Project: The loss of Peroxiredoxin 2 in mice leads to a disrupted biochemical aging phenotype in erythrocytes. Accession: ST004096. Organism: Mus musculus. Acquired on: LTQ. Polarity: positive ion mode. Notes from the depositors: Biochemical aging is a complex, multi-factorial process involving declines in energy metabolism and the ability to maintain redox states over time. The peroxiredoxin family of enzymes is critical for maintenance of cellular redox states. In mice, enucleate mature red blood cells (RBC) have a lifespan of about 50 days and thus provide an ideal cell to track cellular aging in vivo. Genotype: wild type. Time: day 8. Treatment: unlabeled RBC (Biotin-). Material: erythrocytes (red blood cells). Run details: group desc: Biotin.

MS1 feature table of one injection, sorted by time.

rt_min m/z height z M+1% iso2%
4.15 810.3 1.2e4 - - -
4.15 502.9 1.2e4 - - -
4.15 453.9 2.4e4 - - -
4.15 826.8 2.4e4 - - -
4.15 287.1 2.0e4 - - -
4.15 622.3 1.7e4 - - -
4.15 336.5 1.6e4 - - -
4.15 420.2 1.3e4 - - -
4.15 433.3 1.3e4 - - -
4.15 423.2 1.2e4 - - -
4.16 368.2 1.7e4 - - -
4.16 425.4 1.4e4 - - -
4.16 408.2 1.1e4 - - -
4.16 364.1 1.1e4 - - -
4.17 412.7 1.9e4 - - -
4.17 369.3 1.7e4 - - -
4.17 363.0 1.4e4 - - -
4.17 291.2 1.3e4 - - -
4.17 575.1 1.1e4 1 47 -
4.18 256.1 2.8e4 - - -
4.18 406.4 2.8e4 - - -
4.18 407.1 1.6e4 - - -
4.19 194.2 6.8e4 - - -
4.19 405.3 5.2e4 - - -
4.19 255.0 4.2e4 - - -
4.19 226.1 2.4e4 - - -
4.19 407.5 1.7e4 - - -
4.19 604.9 1.7e4 - - -
4.19 605.8 1.4e4 - - -
4.19 404.3 1.3e4 - - -
4.19 610.1 1.3e4 - - -
4.19 435.0 1.1e4 - - -
4.19 403.3 1.1e4 - - -
4.20 410.9 6.0e4 - - -
4.20 253.2 3.5e4 - - -
4.20 441.3 1.4e4 - - -
4.20 650.4 1.1e4 - - -
4.20 315.1 3.4e4 - - -
4.20 128.3 2.0e4 - - -
4.20 440.1 1.3e4 - - -
4.21 332.2 2.2e4 - - -
4.21 449.7 1.6e4 - - -
4.21 345.1 1.1e4 - - -
4.22 193.1 2.7e4 - - -
4.22 392.1 2.1e4 - - -
4.22 312.2 1.6e4 - - -
4.22 450.3 1.5e4 - - -
4.22 387.3 1.1e4 - - -
4.22 116.2 3.1e4 - - -
4.22 412.3 2.0e4 - - -
4.22 131.2 2.0e4 - - -
4.22 453.4 1.6e4 - - -
4.22 144.2 1.4e4 - - -
4.22 667.9 1.4e4 - - -
4.22 319.1 1.3e4 - - -
4.23 373.1 2.1e4 - - -
4.23 375.4 2.0e4 - - -
4.23 671.4 8.0e4 1 43 -
4.23 670.6 6.8e4 - - -
4.23 374.0 1.6e4 - - -
4.23 374.9 1.5e4 - - -
4.23 476.4 1.3e4 - - -
4.23 650.3 1.1e4 1 44 -
4.23 664.2 1.1e4 - - -
4.24 669.5 2.6e4 - - -
4.24 466.5 1.7e4 - - -
4.25 469.1 1.3e4 - - -
4.27 355.2 3.6e4 1 39 -
4.27 409.0 2.4e4 - - -
4.27 330.9 1.8e4 - - -
4.27 478.9 1.6e4 - - -
4.27 336.3 1.3e4 - - -
4.27 483.6 1.2e4 - - -
4.27 174.2 5.7e4 - - -
4.27 361.3 1.1e4 - - -
4.28 494.2 1.3e4 1 34 -
4.28 282.1 1.2e4 - - -
4.29 226.1 3.3e4 - - -
4.29 390.2 2.3e4 - - -
4.29 264.1 2.0e4 - - -
4.29 480.3 1.2e4 - - -
4.30 409.4 2.6e4 - - -
4.30 493.7 2.1e4 - - -
4.30 372.2 2.0e4 - - -
4.30 294.1 2.0e4 - - -
4.30 373.2 1.5e4 - - -
4.30 389.2 1.4e4 - - -
4.30 393.2 1.9e4 - - -
4.30 316.1 1.6e4 - - -
4.30 433.2 1.5e4 - - -
4.30 408.5 1.5e4 - - -
4.30 495.5 1.4e4 - - -
4.30 826.8 1.2e4 - - -
4.31 266.2 1.3e4 - - -
4.31 310.1 1.2e4 - - -
4.31 449.2 1.1e4 - - -
4.31 400.3 1.1e4 - - -
4.32 508.6 3.9e4 - - -
4.32 331.1 2.2e4 - - -
4.32 392.1 1.9e4 - - -
